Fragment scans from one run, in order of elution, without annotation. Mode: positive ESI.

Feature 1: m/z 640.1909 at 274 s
(502.225 : 5)
(505.278 : 8)
(520.240 : 6)
(526.260 : 32)
(527.258 : 7)
(538.250 : 16)
(539.252 : 6)
(540.262 : 6)
(544.267 : 11)
(558.269 : 4)
(640.191 : 100)

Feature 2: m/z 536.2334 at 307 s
(400.104 : 4)
(473.193 : 5)
(518.226 : 6)
(519.227 : 5)
(533.342 : 5)
(536.238 : 100)

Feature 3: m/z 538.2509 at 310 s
(148.004 : 1)
(277.151 : 1)
(502.020 : 1)
(502.230 : 10)
(503.239 : 5)
(504.224 : 1)
(520.242 : 22)
(521.243 : 8)
(522.237 : 2)
(538.251 : 100)

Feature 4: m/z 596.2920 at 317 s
(168.063 : 1)
(542.267 : 1)
(543.269 : 1)
(545.259 : 1)
(560.276 : 1)
(578.286 : 10)
(579.290 : 3)
(580.303 : 1)
(593.280 : 1)
(594.274 : 7)
(596.293 : 100)

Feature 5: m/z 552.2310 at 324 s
(147.119 : 9)
(395.227 : 62)
(396.231 : 19)
(403.107 : 6)
(413.238 : 95)
(414.242 : 22)
(431.247 : 32)
(432.251 : 6)
(449.256 : 7)
(493.196 : 78)
(494.200 : 17)
(495.191 : 12)
(502.297 : 5)
(511.204 : 100)
(512.206 : 36)
(513.207 : 12)
(529.214 : 92)
(530.217 : 32)
(531.221 : 10)
(547.225 : 22)
(548.228 : 5)
(549.215 : 6)

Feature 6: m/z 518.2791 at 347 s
(128.071 : 2)
(132.101 : 3)
(355.265 : 3)
(411.220 : 18)
(412.224 : 4)
(413.253 : 5)
(429.231 : 83)
(430.239 : 18)
(431.238 : 9)
(432.248 : 3)
(447.242 : 97)
(448.249 : 27)
(449.254 : 6)
(463.169 : 3)
(465.253 : 100)
(466.256 : 27)
(467.254 : 4)
(469.245 : 4)
(481.183 : 3)
(484.262 : 3)

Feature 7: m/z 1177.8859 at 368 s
(339.269 : 6)
(357.280 : 100)
(358.283 : 26)
(359.286 : 3)
(375.290 : 18)
(376.293 : 5)
(393.300 : 2)
(767.582 : 3)
(785.592 : 13)
(786.596 : 7)

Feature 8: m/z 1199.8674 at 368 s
(413.267 : 55)
(414.270 : 15)
(415.282 : 100)
(416.286 : 26)
(417.289 : 3)
(433.293 : 14)
(434.297 : 4)
(807.574 : 16)
(808.578 : 8)
(809.580 : 2)

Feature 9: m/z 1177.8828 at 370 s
(243.212 : 3)
(337.252 : 3)
(339.270 : 7)
(355.261 : 16)
(356.270 : 6)
(357.280 : 100)
(358.284 : 34)
(359.288 : 3)
(373.274 : 18)
(374.279 : 6)
(375.291 : 14)
(376.296 : 3)
(393.302 : 2)
(413.269 : 4)
(783.584 : 6)
(784.560 : 2)
(785.593 : 7)
(786.592 : 4)

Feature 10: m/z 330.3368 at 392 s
(88.076 : 6)
(105.032 : 4)
(106.088 : 6)
(149.060 : 8)
(286.312 : 5)
(312.325 : 13)
(330.339 : 100)

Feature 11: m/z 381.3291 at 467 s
(111.037 : 11)
(113.019 : 3)
(127.031 : 12)
(129.048 : 34)
(130.052 : 8)
(145.042 : 8)
(347.286 : 4)
(363.319 : 10)
(364.318 : 5)
(365.294 : 10)
(381.330 : 100)

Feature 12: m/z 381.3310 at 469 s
(111.037 : 13)
(112.038 : 3)
(113.017 : 3)
(127.031 : 12)
(129.048 : 33)
(130.050 : 3)
(131.027 : 7)
(145.042 : 14)
(347.291 : 7)
(363.317 : 13)
(365.302 : 4)
(366.298 : 3)
(381.330 : 100)

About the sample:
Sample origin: Acinonyx jubatus
Acquired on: maXis
Study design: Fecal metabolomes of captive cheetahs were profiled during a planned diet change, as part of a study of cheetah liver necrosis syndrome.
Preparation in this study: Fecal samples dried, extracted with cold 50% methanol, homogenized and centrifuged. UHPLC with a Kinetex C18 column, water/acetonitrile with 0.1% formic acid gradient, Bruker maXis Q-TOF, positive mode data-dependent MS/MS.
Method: C18 UHPLC, maXis Q-TOF, positive mode
Treatment: diet transition phase 2
Material: feces
Extract: 50% methanol
Project: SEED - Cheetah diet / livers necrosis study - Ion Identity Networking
